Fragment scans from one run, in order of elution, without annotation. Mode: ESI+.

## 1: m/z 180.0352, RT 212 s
(56.965,14); (80.050,12); (105.045,16); (119.060,15); (131.060,28); (132.068,80); (147.055,282); (148.063,430); (175.028,18); (180.035,999)

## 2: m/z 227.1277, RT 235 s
(97.101,394); (107.085,295); (109.101,359); (123.080,277); (125.096,660); (140.047,748); (151.111,292); (155.070,392); (163.111,290); (227.126,999)

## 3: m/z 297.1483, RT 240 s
(81.070,192); (99.080,616); (107.049,570); (121.028,301); (199.075,280); (211.075,385); (223.075,209); (237.091,999); (279.138,620); (297.146,641)

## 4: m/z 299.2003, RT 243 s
(81.070,186); (95.085,185); (111.080,194); (131.085,201); (157.101,232); (169.101,218); (171.117,209); (183.117,200); (281.191,344); (299.203,999)

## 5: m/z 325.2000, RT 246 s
(67.054,79); (81.070,100); (93.070,116); (95.085,94); (99.044,98); (119.085,91); (137.095,85); (289.179,84); (307.187,81); (325.197,999)

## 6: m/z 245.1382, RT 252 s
(55.055,320); (67.055,185); (79.054,173); (83.085,284); (97.101,902); (107.085,311); (125.096,999); (131.085,165); (185.132,317); (189.112,804)

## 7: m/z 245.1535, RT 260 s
(97.101,797); (125.096,804); (131.085,354); (143.085,459); (145.101,312); (157.101,374); (185.132,985); (189.112,536); (227.144,480); (245.156,999)

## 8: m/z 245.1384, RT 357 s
(55.055,249); (67.055,264); (81.070,229); (83.086,288); (97.101,912); (107.085,299); (125.096,999); (133.101,235); (189.112,683); (245.137,678)

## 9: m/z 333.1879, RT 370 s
(81.070,968); (93.070,881); (105.070,707); (107.085,745); (113.042,822); (119.085,857); (131.086,817); (143.086,849); (153.073,947); (299.201,999)

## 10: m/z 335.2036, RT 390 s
(67.055,160); (69.070,193); (91.054,150); (95.085,148); (117.070,162); (131.085,171); (155.089,236); (167.089,177); (301.217,160); (335.208,999)

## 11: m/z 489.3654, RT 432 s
(57.070,133); (263.047,59); (264.049,83); (265.052,60); (320.113,129); (321.115,129); (376.176,213); (377.178,315); (433.240,74); (489.368,999)

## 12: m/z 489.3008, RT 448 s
(57.070,456); (263.046,192); (264.050,321); (265.053,137); (320.112,341); (321.115,315); (375.172,131); (376.175,550); (377.178,999); (433.241,253)

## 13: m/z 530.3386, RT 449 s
(57.070,300); (133.101,97); (245.815,54); (263.047,209); (319.110,447); (375.172,999); (431.234,510); (487.295,175); (513.249,53); (516.094,50)

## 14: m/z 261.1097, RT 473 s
(56.896,50); (68.083,55); (95.086,120); (100.921,59); (107.085,80); (135.116,77); (145.101,116); (173.132,69); (243.212,72); (261.108,999)

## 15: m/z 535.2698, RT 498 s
(94.079,44); (189.213,44); (197.079,54); (211.092,43); (235.130,46); (252.723,49); (335.219,142); (463.280,59); (535.269,999)

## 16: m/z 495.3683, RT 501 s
(56.030,47); (57.070,51); (69.070,70); (81.070,66); (83.085,123); (97.101,144); (125.096,75); (189.111,79); (274.337,65); (495.366,999)

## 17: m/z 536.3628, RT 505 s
(151.156,71); (273.083,74); (349.165,75); (361.893,74); (436.258,142); (448.222,85); (464.924,76); (515.492,71); (525.647,76); (536.363,999)

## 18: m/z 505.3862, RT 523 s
(73.058,55); (98.876,65); (223.130,999); (224.013,70); (249.110,135)

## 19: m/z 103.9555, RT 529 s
(58.066,46); (60.081,42); (62.929,999)

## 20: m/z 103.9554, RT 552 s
(58.066,34); (60.081,45); (62.929,999); (103.955,32)

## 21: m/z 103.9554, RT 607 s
(50.324,30); (53.772,33); (61.149,31); (62.929,999); (80.788,34); (97.225,40); (101.402,38); (103.955,38)

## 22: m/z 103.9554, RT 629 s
(51.670,63); (62.929,999); (65.745,59); (78.661,55); (95.634,61)

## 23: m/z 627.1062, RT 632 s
(57.034,447); (59.050,999); (81.031,196); (117.091,178); (175.133,87); (380.246,67); (389.251,95); (409.267,96); (438.287,114); (447.292,74)

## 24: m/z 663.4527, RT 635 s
(57.070,270); (118.051,33); (251.045,36); (327.078,267); (383.140,495); (439.203,669); (495.265,999); (551.328,336); (584.563,37); (607.391,108)

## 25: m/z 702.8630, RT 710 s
(90.977,556); (158.964,634); (226.951,999); (294.940,35); (362.926,111)

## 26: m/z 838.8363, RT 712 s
(90.977,380); (140.838,42); (158.964,580); (182.127,52); (226.951,999); (362.926,171); (430.914,133)

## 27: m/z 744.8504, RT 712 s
(64.978,537); (90.977,50); (150.157,35); (158.964,44); (200.952,999); (226.951,39); (305.239,35); (336.927,289); (385.025,35); (404.917,85)

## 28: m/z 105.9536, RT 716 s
(60.987,54); (64.928,812); (78.997,144); (97.008,999); (99.003,87)

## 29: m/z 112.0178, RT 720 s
(70.942,999); (71.940,42); (88.004,39); (88.952,560); (89.002,389); (97.009,23); (98.007,190); (106.963,142)

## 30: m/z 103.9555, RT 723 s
(60.987,63); (62.929,661); (78.997,152); (97.008,999); (99.003,69)

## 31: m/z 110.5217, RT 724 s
(72.937,62); (77.999,127); (87.004,999); (88.004,117); (90.948,47); (96.009,70); (97.009,51); (108.958,21)

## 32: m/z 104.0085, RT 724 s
(60.987,53); (62.929,374); (78.997,144); (97.008,999); (99.003,62)

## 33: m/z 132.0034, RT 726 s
(62.929,279); (72.937,999); (88.004,254); (90.903,184); (90.948,545); (97.009,162); (99.003,260); (113.964,612); (121.966,227); (122.019,499)

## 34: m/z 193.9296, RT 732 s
(58.066,321); (107.049,47); (113.964,40); (135.044,999); (170.914,32); (170.973,25); (188.925,93); (193.930,66)

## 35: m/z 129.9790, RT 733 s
(70.942,158); (87.004,999); (88.953,307); (97.008,334); (106.963,96); (107.950,128); (111.968,121); (113.963,270); (120.024,104); (125.961,165)

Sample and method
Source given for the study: environmental samples
Instrument: Q Exactive
Sample: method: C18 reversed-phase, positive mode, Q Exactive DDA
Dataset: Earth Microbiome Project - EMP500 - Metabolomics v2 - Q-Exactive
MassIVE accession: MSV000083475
